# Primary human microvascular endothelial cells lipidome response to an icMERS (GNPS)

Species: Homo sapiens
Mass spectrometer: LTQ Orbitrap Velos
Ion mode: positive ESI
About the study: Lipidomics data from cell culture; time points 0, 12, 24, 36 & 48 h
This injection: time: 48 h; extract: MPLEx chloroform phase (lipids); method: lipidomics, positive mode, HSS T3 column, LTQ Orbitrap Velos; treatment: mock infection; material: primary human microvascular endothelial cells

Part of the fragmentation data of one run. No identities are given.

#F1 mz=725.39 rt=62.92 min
{"mz": [333.331, 340.000, 351.356, 707.013, 708.319], "intensity": [28, 24, 100, 4, 67]}

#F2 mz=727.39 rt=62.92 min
{"mz": [333.349, 340.058, 341.022, 341.980, 351.352, 352.350, 353.397, 708.998, 710.324, 710.965], "intensity": [20, 8, 11, 10, 88, 45, 54, 9, 100, 6]}

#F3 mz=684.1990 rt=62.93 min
{"mz": [147.065, 149.044, 207.032, 221.084, 223.063, 225.042, 239.094, 266.998, 281.050, 285.009, 299.061, 341.016, 355.069, 359.027, 400.983, 418.995, 429.087, 475.001], "intensity": [10, 27, 10, 44, 7, 24, 14, 11, 18, 15, 11, 100, 64, 67, 15, 4, 40, 7]}

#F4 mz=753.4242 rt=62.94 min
{"mz": [309.356, 361.266, 362.337, 364.273, 365.267, 384.321, 389.324, 390.413, 391.288, 392.307, 393.311, 480.510, 612.579, 620.785, 629.690, 641.646, 655.747, 668.729, 692.713, 695.749, 696.619, 697.607, 707.827, 709.765, 716.863, 734.740, 735.697, 736.549], "intensity": [6, 13, 24, 26, 17, 11, 10, 18, 7, 100, 78, 8, 32, 5, 5, 5, 5, 9, 9, 6, 48, 58, 6, 6, 5, 35, 91, 22]}

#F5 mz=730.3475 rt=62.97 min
{"mz": [126.075, 150.820, 157.112, 171.035, 184.072, 184.128, 204.089, 228.007, 237.217, 333.983, 339.288, 347.703, 352.685, 367.318, 427.466, 512.240, 715.410, 730.349], "intensity": [5, 6, 5, 5, 17, 5, 6, 4, 5, 6, 16, 6, 5, 13, 5, 6, 5, 100]}

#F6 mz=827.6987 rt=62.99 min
{"mz": [184.063, 686.685, 809.725], "intensity": [100, 19, 22]}

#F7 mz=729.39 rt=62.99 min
{"mz": [251.264, 333.401, 339.882, 340.961, 342.054, 342.978, 351.246, 353.434, 360.400, 361.370, 459.457, 566.725, 655.683, 673.717, 697.690, 708.273, 710.541, 711.622, 712.401], "intensity": [6, 16, 8, 5, 31, 7, 25, 100, 7, 6, 4, 4, 6, 8, 7, 4, 23, 55, 83]}

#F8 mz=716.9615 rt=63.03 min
{"mz": [184.173, 349.173, 378.391, 389.366, 573.642, 575.625, 585.634, 589.924, 604.655, 605.476, 609.313, 629.758, 643.735, 656.761, 657.795, 658.748, 659.726, 660.640, 661.636, 674.872, 680.854, 681.812, 684.797, 698.767, 699.739, 700.730], "intensity": [9, 5, 6, 5, 5, 6, 5, 5, 7, 8, 8, 5, 7, 10, 16, 18, 10, 12, 54, 4, 9, 15, 6, 100, 63, 6]}

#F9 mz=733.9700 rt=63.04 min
{"mz": [184.046, 185.023, 592.626, 673.780, 675.767, 715.763, 716.749], "intensity": [100, 4, 4, 4, 5, 21, 7]}

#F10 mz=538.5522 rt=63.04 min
{"mz": [95.084, 97.101, 109.100, 111.117, 123.116, 239.236, 267.267, 270.315, 282.279, 298.310, 310.310, 366.407, 422.469, 464.519, 520.542], "intensity": [4, 6, 5, 5, 8, 28, 25, 10, 14, 7, 12, 12, 5, 14, 100]}

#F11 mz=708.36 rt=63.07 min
{"mz": [109.101, 145.006, 184.072, 185.077, 186.076, 231.077, 237.039, 339.322, 403.774, 465.425, 477.038, 494.490, 495.261, 509.971, 542.144, 551.324, 561.889, 607.386, 652.497, 663.452], "intensity": [5, 5, 100, 18, 7, 5, 4, 10, 4, 4, 4, 5, 6, 5, 4, 22, 5, 36, 6, 18]}

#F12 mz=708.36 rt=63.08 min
{"mz": [184.097, 185.176, 255.088, 351.414, 436.476, 494.558, 607.344, 648.762, 650.618, 651.690, 652.627, 663.461, 672.772, 673.689, 689.831, 690.714, 691.751], "intensity": [10, 5, 5, 22, 5, 5, 6, 8, 9, 11, 8, 100, 6, 19, 18, 65, 30]}

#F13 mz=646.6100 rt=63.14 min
{"mz": [573.597, 591.410, 601.714, 611.704, 629.675, 630.604], "intensity": [4, 14, 8, 6, 100, 5]}

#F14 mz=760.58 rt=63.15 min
{"mz": [184.110, 283.310, 311.316, 619.714, 741.864, 742.834], "intensity": [100, 7, 8, 8, 6, 11]}

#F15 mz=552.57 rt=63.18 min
{"mz": [284.329, 285.319, 296.361, 494.705, 496.324, 506.591, 517.598, 533.601, 534.647, 535.554], "intensity": [9, 9, 7, 5, 24, 8, 19, 5, 61, 100]}

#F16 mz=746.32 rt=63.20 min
{"mz": [184.013, 604.658, 605.607, 685.804, 727.738, 728.733], "intensity": [57, 5, 100, 4, 23, 19]}

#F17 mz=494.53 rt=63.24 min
{"mz": [242.247, 284.294, 383.139, 439.202, 476.521], "intensity": [100, 33, 46, 96, 36]}

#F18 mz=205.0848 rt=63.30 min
{"mz": [125.033, 129.000, 149.132, 188.965], "intensity": [56, 51, 100, 68]}

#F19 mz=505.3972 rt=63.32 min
{"mz": [123.118, 137.157, 151.123, 165.210, 205.168, 206.201, 223.177, 283.319, 323.394, 379.433, 407.385, 446.417, 486.703, 487.566, 488.520], "intensity": [10, 9, 12, 6, 4, 4, 8, 10, 5, 7, 4, 12, 13, 100, 17]}

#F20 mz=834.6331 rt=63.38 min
{"mz": [93.069, 95.085, 107.085, 121.101, 135.117, 184.073, 348.361, 389.304, 391.320, 446.338], "intensity": [5, 6, 4, 6, 4, 19, 12, 100, 6, 22]}

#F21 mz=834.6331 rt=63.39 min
{"mz": [389.323, 444.435, 446.352, 693.677, 816.723], "intensity": [24, 5, 100, 5, 15]}

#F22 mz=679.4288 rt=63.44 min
{"mz": [567.342, 623.389, 661.762], "intensity": [26, 100, 12]}

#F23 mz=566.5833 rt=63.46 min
{"mz": [267.272, 300.331, 312.355, 548.622, 549.552], "intensity": [100, 18, 6, 23, 5]}

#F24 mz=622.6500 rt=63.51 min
{"mz": [604.650, 605.663], "intensity": [100, 23]}

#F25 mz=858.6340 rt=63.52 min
{"mz": [91.054, 93.069, 95.085, 105.069, 107.085, 119.085, 131.085, 133.101, 145.101, 184.073, 376.392, 385.272, 474.369], "intensity": [7, 7, 5, 5, 4, 6, 6, 5, 5, 21, 18, 100, 28]}

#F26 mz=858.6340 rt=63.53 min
{"mz": [385.328, 474.406, 840.783], "intensity": [19, 100, 13]}

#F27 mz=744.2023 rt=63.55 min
{"mz": [147.065, 149.044, 167.055, 184.073, 207.032, 221.083, 225.042, 239.094, 266.998, 281.050, 285.009, 299.061, 309.277, 326.965, 341.016, 344.975, 355.069, 359.027, 400.983, 415.035, 429.087, 475.002], "intensity": [20, 48, 6, 25, 10, 44, 22, 13, 7, 100, 11, 63, 9, 14, 72, 14, 41, 49, 5, 57, 17, 7]}

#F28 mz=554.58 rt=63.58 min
{"mz": [173.123, 201.125, 219.201, 255.269, 309.293, 479.558, 499.414, 519.568, 535.751, 536.718, 537.605], "intensity": [20, 69, 4, 11, 7, 11, 12, 41, 10, 41, 100]}

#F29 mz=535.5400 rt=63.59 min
{"mz": [451.533, 475.560, 479.526, 493.556, 499.562, 503.735, 517.488, 518.368], "intensity": [4, 8, 4, 6, 15, 7, 100, 8]}

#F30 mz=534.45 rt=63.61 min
{"mz": [296.347, 474.568, 476.546, 478.565, 492.512, 498.684, 502.380, 515.661, 516.687, 517.531], "intensity": [4, 6, 5, 5, 5, 5, 12, 8, 100, 14]}

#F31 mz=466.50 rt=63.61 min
{"mz": [298.309, 466.496], "intensity": [2, 100]}

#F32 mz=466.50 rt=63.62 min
{"mz": [298.312, 448.430], "intensity": [76, 100]}

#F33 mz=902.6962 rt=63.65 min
{"mz": [184.019, 309.308, 592.622, 717.840, 761.744, 841.779, 842.744, 843.737, 884.048, 884.934, 886.059], "intensity": [100, 4, 5, 12, 6, 4, 16, 11, 7, 16, 10]}

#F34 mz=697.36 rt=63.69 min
{"mz": [309.322, 310.347, 311.350, 312.376, 339.888, 566.634, 639.669, 640.907, 641.706, 678.736, 679.790, 680.606], "intensity": [100, 74, 49, 12, 14, 22, 5, 12, 32, 29, 76, 100]}

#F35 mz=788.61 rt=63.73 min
{"mz": [184.055, 603.578, 647.694, 769.827, 770.788], "intensity": [100, 60, 45, 7, 16]}

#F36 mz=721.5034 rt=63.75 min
{"mz": [184.007, 185.061, 283.240, 392.470, 435.291, 534.615, 535.563, 580.693, 634.687, 643.875, 644.645, 645.717, 646.777, 647.697, 658.685, 659.719, 660.642, 661.706, 663.820, 664.682, 665.571, 668.583, 675.720, 685.836, 686.794, 702.751, 703.731, 704.658], "intensity": [66, 7, 5, 6, 6, 7, 6, 13, 6, 6, 5, 5, 7, 13, 7, 5, 20, 23, 18, 6, 23, 8, 7, 10, 48, 46, 100, 51]}

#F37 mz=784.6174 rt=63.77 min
{"mz": [339.330, 364.290, 390.311, 392.297, 393.372, 395.392, 418.341, 421.393, 446.364, 472.417, 474.410, 643.633, 766.679], "intensity": [14, 12, 91, 17, 7, 27, 15, 5, 100, 27, 26, 22, 35]}

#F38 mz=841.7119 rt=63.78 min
{"mz": [184.029, 656.602, 823.740], "intensity": [100, 14, 32]}

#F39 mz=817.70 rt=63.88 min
{"mz": [184.059, 185.033, 186.043, 632.598, 799.728], "intensity": [100, 27, 9, 5, 33]}

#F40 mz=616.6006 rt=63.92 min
{"mz": [250.267, 264.256, 586.605, 598.589, 599.542], "intensity": [31, 30, 13, 100, 4]}

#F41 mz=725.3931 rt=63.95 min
{"mz": [333.398, 340.066, 351.418, 669.624, 706.943, 708.181], "intensity": [25, 23, 100, 14, 16, 79]}

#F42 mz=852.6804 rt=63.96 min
{"mz": [184.018, 483.535, 711.729, 792.769, 793.716, 834.836, 835.626], "intensity": [100, 5, 25, 5, 6, 5, 7]}

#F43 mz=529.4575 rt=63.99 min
{"mz": [147.044, 165.054, 175.111, 203.106, 204.138, 221.117, 259.168], "intensity": [27, 100, 10, 23, 13, 61, 42]}

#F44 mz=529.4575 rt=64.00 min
{"mz": [203.141, 221.121, 259.174, 277.170, 473.394], "intensity": [5, 11, 100, 8, 53]}

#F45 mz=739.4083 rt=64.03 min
{"mz": [339.968, 347.339, 365.350, 370.310, 614.690, 615.742, 720.674, 721.802, 722.432], "intensity": [24, 31, 100, 7, 7, 5, 8, 20, 38]}

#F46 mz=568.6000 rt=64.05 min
{"mz": [267.324, 268.284, 269.265, 296.351, 301.358, 312.349, 508.592, 522.617, 532.579, 549.618, 550.642], "intensity": [86, 100, 12, 27, 15, 11, 5, 6, 6, 6, 24]}

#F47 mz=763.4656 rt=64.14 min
{"mz": [184.037, 321.964, 389.397, 407.386, 744.704, 745.826, 746.475], "intensity": [12, 24, 47, 100, 5, 13, 28]}

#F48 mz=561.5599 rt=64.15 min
{"mz": [267.215, 281.241, 295.281, 309.307, 323.327, 337.326, 351.321, 365.386, 379.346, 393.416, 407.406, 417.451, 421.435, 435.471, 449.384, 463.443, 477.464, 491.487, 503.555, 505.568, 515.597, 525.538, 542.737, 543.609], "intensity": [5, 6, 6, 6, 9, 9, 8, 9, 10, 11, 12, 5, 13, 12, 10, 11, 15, 8, 4, 7, 5, 11, 5, 100]}

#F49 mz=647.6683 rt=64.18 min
{"mz": [151.092, 165.150, 179.183, 193.213, 271.325, 289.210, 341.332, 363.219, 587.630, 591.380, 601.567, 603.686, 611.634, 615.674, 629.607, 630.558], "intensity": [11, 7, 5, 13, 5, 29, 22, 8, 5, 16, 7, 6, 21, 5, 100, 15]}

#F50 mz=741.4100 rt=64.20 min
{"mz": [294.366, 340.006, 341.013, 341.938, 347.328, 348.397, 365.423, 366.346, 367.346, 370.393, 467.334, 468.359, 475.451, 551.561, 552.578, 566.538, 667.730, 677.785, 681.817, 682.716, 683.800, 684.674, 685.653, 697.390, 705.802, 722.671, 723.800, 724.474], "intensity": [6, 18, 8, 19, 28, 10, 72, 38, 56, 9, 39, 23, 7, 7, 11, 7, 5, 5, 8, 8, 16, 11, 9, 5, 9, 37, 100, 57]}

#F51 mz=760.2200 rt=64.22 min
{"mz": [147.065, 149.044, 184.073, 207.032, 221.083, 222.083, 225.042, 239.094, 281.050, 282.051, 283.047, 285.008, 299.060, 300.061, 301.058, 341.016, 342.017, 343.014, 355.069, 356.069, 357.066, 359.027, 360.027, 361.024, 415.035, 416.036, 417.033, 431.085], "intensity": [31, 83, 100, 13, 54, 13, 31, 18, 97, 39, 49, 13, 64, 25, 31, 55, 30, 47, 28, 16, 27, 36, 18, 31, 32, 21, 41, 14]}
